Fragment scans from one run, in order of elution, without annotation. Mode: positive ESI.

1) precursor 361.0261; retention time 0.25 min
85.0304 21
97.0303 14
127.0394 42
143.0205 22
145.0501 18
147.0415 12
153.0388 13
155.0192 15
161.0298 25
163.0604 12
173.0285 22
183.0512 27
185.0312 15
192.0581 24
200.0464 13
203.0418 34
221.0540 13
233.0511 12
263.0615 100
264.0679 21
275.0622 18
281.0785 15

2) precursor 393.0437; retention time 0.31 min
111.0074 7
129.0190 18
137.0285 5
139.0043 20
143.0205 8
145.0354 9
145.0557 7
147.0270 6
157.0120 10
161.0345 6
163.0446 7
169.0352 9
187.0458 28
199.0439 20
201.0477 8
203.0536 51
215.0171 100
217.0559 6
275.0144 6
276.0283 5
289.0769 6
393.0410 8

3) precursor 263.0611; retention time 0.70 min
91.0050 12
95.9980 8
105.0021 24
114.0078 100
117.0035 15
126.0077 31
126.9702 11
128.0233 12
128.9855 8
130.9991 10
140.0053 73
149.0108 11
154.0214 31
158.9955 10
168.0190 20
172.9752 14
177.0084 16
182.0338 22
190.9884 22
208.9974 27
219.0184 9
237.0306 12

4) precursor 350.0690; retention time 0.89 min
111.0047 24
120.0079 25
139.0045 51
143.0103 38
144.0090 36
153.0129 39
156.9992 46
157.0253 79
158.9964 22
166.0027 45
167.9996 24
177.0076 22
180.0195 32
191.0237 33
194.0188 23
203.0218 100
205.0159 22
215.0238 24
217.0370 28
233.0330 27
240.0403 35
251.0446 22

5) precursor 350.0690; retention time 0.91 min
111.0043 36
120.0085 30
129.0193 26
134.0065 29
139.0028 62
143.0099 44
144.0074 34
153.0137 56
156.9985 55
157.0261 67
157.0507 25
158.9961 27
166.0035 61
171.0127 25
180.0177 42
203.0219 100
205.0049 25
205.0381 29
215.0238 36
217.0375 31
233.0334 42
240.0396 40

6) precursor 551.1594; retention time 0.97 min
188.0716 4
227.0901 6
243.0485 97
244.0508 11
245.0516 2
287.1116 5
331.1009 100
332.1049 13
333.1048 3

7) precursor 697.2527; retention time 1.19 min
331.1014 18
332.1039 3
389.1426 100
390.1463 17
391.1498 4

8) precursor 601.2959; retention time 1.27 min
89.1069 3
147.0440 38
148.0482 4
218.1167 11
219.1219 2
235.1450 100
236.1489 16
389.1454 5

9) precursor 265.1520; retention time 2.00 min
89.0381 2
117.0342 23
119.0861 2
134.0380 3
145.0291 92
146.0325 8
149.0605 24
177.0555 100
178.0592 8

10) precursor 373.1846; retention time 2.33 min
153.0513 3
193.0525 9
289.0925 20
371.1680 27
373.1836 100

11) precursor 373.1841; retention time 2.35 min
193.0507 3
289.0914 10
371.1711 13
373.1842 100

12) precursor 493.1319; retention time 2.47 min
140.0701 3
331.1042 10
493.1315 100

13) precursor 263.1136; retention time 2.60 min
83.0133 5
89.0390 5
98.9783 5
113.0247 5
115.0388 4
117.0334 16
134.0385 6
135.0432 9
145.0298 13
149.0609 21
163.0388 9
177.0556 100
178.0562 4

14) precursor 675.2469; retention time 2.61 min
185.0423 2
232.0694 4
233.0762 4
303.1063 54
304.1098 8
364.1113 2
395.1323 100
396.1351 18
397.1366 5

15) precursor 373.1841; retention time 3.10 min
133.0670 1
211.1340 2
371.1680 17
373.1844 100

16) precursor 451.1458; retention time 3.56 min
127.0399 5
299.0554 49
300.0617 16
311.0558 7
313.0717 5
325.0714 5
329.0663 100
330.0681 20
339.0877 11
341.0673 5
353.0674 19
359.0757 10
365.0674 4
367.0846 6
377.0673 5
383.0753 9
395.0749 13
413.0870 29
414.0917 7
431.0992 17
432.1056 5
449.1091 13

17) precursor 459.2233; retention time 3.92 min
301.0712 6
313.0712 92
314.0758 10
325.0714 6
327.0877 4
328.0582 8
338.0792 3
339.0876 16
343.0824 100
344.0860 9
353.1035 21
367.0818 40
368.0848 4
379.0820 20
381.0980 7
391.0818 10
397.0932 7
409.0919 20
410.0944 3
413.1799 5
427.1034 14
445.1110 5

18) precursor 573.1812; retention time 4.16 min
97.0286 6
103.0405 12
127.0392 23
145.0493 15
147.0472 5
163.0630 4
177.0576 5
191.0710 5
203.0721 10
207.0204 3
207.0663 100
208.0700 11
245.0819 11
249.0780 20
250.0796 3
259.0999 3
267.0850 6
287.0992 7
305.1039 4
361.1542 3
528.1978 4
571.2476 7

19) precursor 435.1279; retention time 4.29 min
107.0864 5
121.0990 7
139.1144 5
145.1079 9
147.0435 9
167.1061 5
213.0898 8
262.0598 5
271.0628 4
272.0664 15
273.0727 12
289.0951 7
313.0760 5
417.1194 5
432.1933 6
435.1272 100

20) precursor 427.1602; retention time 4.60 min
119.0499 2
133.0544 2
147.0444 16
177.0554 100
178.0586 10
189.0556 2
201.0564 21
202.0601 4
215.0681 5
219.0654 48
220.0686 7
243.0677 5
285.0765 3
303.0857 3

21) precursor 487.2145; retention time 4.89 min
484.2231 14
485.2245 7
487.2147 100

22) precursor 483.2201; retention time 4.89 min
105.0703 4
127.0370 6
128.0418 4
135.1198 7
351.1440 4
481.2074 6
483.2209 100

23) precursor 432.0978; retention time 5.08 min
206.0596 2
207.0662 100
208.0698 12
226.0393 2
229.0480 57
230.0505 4
235.0448 6
244.0510 35
247.0581 7
253.0554 66
254.0577 4
338.0737 12

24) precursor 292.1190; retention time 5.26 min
216.0429 4
217.0143 100
218.0198 18
219.0164 3
226.0037 5
231.0322 7
232.0362 60
233.0410 4
235.0260 8
240.0173 3
246.0511 3
247.0613 89
248.0624 12
253.9990 8
263.0175 3

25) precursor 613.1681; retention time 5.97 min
135.1157 1
139.0413 1
145.1005 3
155.0864 1
158.0748 2
173.0951 1
203.0344 2
221.1171 2
224.0092 5
225.0100 1
261.1484 2
269.0770 1
273.1487 2
288.0983 1
309.0752 9
310.0766 2
327.0855 15
328.0873 3
351.0838 1
353.1028 4
411.1370 3
613.1680 100

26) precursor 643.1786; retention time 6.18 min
135.1164 4
224.0101 5
254.0174 12
309.0731 8
339.0849 4
353.1063 6
357.0975 15
358.1097 3
643.1805 100

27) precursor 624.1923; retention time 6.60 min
254.0198 31
255.0254 9
272.0306 5
323.0904 24
324.0947 4
341.0992 3
477.9891 3
540.0068 8
558.0179 3
622.0295 100

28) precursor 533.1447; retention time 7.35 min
145.0614 3
201.0192 20
202.0278 5
203.0353 19
216.0433 3
217.0137 9
231.0236 3
232.0376 57
233.0405 11
247.0603 100
248.0655 14
269.0841 11
287.0923 19
331.1205 3
533.1490 8

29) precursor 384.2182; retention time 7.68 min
81.0700 5
95.0883 9
137.1338 9
138.1368 3
147.0445 4
175.0438 3
201.0185 3
202.0228 2
203.0348 100
204.0400 11
217.0164 8
229.0483 2
232.0366 5
243.0662 3
247.0598 16
248.0676 4

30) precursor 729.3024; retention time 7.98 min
203.0366 4
224.0112 3
225.0165 6
233.0448 9
234.0474 4
235.0498 2
238.9975 4
254.0188 95
255.0262 67
256.0310 8
272.0311 27
273.0346 6
274.0383 2
361.1417 22
362.1483 5
379.1562 2
391.1517 100
392.1556 26
393.1602 4
409.1671 7
410.1678 2

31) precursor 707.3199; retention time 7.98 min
184.0744 2
203.0350 41
204.0384 5
233.0455 100
234.0478 13
367.2706 2
369.1710 6

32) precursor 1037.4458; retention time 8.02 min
224.0089 5
225.0169 10
332.0271 14
341.0318 3
361.1424 100
362.1457 23
363.1478 3
379.1526 13
380.1553 3

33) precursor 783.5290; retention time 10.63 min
121.1019 5
135.1177 3
183.0437 5
261.2252 3
263.2395 3
335.2601 3
337.2713 4
595.4723 2
597.4893 100
598.4915 44
599.4944 10

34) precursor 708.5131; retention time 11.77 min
148.9967 14
439.2040 12
495.2677 71
496.2706 23
497.2751 4
551.3298 97
552.3309 38
553.3394 8
559.4756 3
581.4555 14
582.4505 4
607.3003 4
607.3917 100
608.3914 38
609.3956 13
663.4558 86
664.4587 50
665.4591 11

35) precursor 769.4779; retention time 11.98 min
183.0413 5
263.2409 6
325.2125 9
337.2739 7
467.2544 7
468.2570 4
489.2367 11
599.5073 35
600.5093 17
767.4601 7
769.4796 100

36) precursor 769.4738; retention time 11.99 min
170.9818 7
183.0396 6
245.2232 4
263.2372 6
325.2136 15
326.2258 4
337.2661 4
467.2509 10
489.2398 9
599.5049 30
600.5109 16
601.5052 4
767.4564 7
769.4771 100

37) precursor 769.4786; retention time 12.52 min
170.9817 6
263.2375 6
325.2108 6
337.2831 5
467.2616 7
489.2380 10
599.5032 28
600.5000 10
767.4478 5
769.4818 100

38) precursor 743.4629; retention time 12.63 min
109.1018 9
148.9988 100
167.0096 6
263.2408 5
313.2722 6
465.2381 19
467.2563 16
468.2591 6
573.4896 18
574.4799 6
599.5040 57
600.5105 17
601.4998 6
619.4767 7
621.4884 81
622.4567 10
622.4913 16
743.4597 73

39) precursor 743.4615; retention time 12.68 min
107.0845 5
148.9986 100
167.0097 9
170.9814 8
301.2132 5
323.1973 7
465.2393 10
467.2623 18
487.2280 8
573.4901 22
574.4890 10
597.4843 6
598.4886 6
599.4998 36
600.5118 15
601.5210 5
619.4666 6
620.4795 5
621.4085 6
621.4842 67
622.4877 21
743.4568 53

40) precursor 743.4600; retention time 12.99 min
147.1204 6
148.9985 67
170.9828 4
263.2395 4
301.2137 7
323.1993 7
443.2532 7
465.2378 20
467.2576 12
487.2210 7
573.4915 15
574.4859 8
599.5033 39
600.5089 13
619.4720 5
621.4880 56
622.4863 19
639.4984 4
743.4601 100

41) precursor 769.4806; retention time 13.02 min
325.2132 8
467.2541 4
489.2355 9
599.5059 10
600.5163 4
767.4637 6
769.4772 100

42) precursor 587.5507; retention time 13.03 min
587.5505 100

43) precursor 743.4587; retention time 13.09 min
148.9991 34
170.9823 5
263.2363 1
301.2117 7
323.1999 4
443.2616 4
465.2426 15
466.2443 3
467.2519 4
487.2272 9
488.2261 2
573.4792 2
574.4932 3
599.5054 19
600.5125 5
619.4798 3
620.4757 2
621.4865 25
622.4921 6
639.4944 2
741.4476 1
743.4609 100

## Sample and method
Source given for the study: food metagenome
Mass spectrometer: maXis
Study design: A broad survey of food and beverage samples (plant, animal, fungal, complex foods and drinks) profiled by untargeted LC-MS/MS after a standard ethanol extraction. The design is a reference catalogue of many food types rather than a controlled intervention.
Sample: method: C18 reverse phase UHPLC, ESI positive, Bruker maXis impact HD; material: Lime_raw; setting: solid material, frozen; extract: ethanol-water (19:1); food category: food_source_plant
Data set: GFOP - Food - Beverage - Data set 1
Accession: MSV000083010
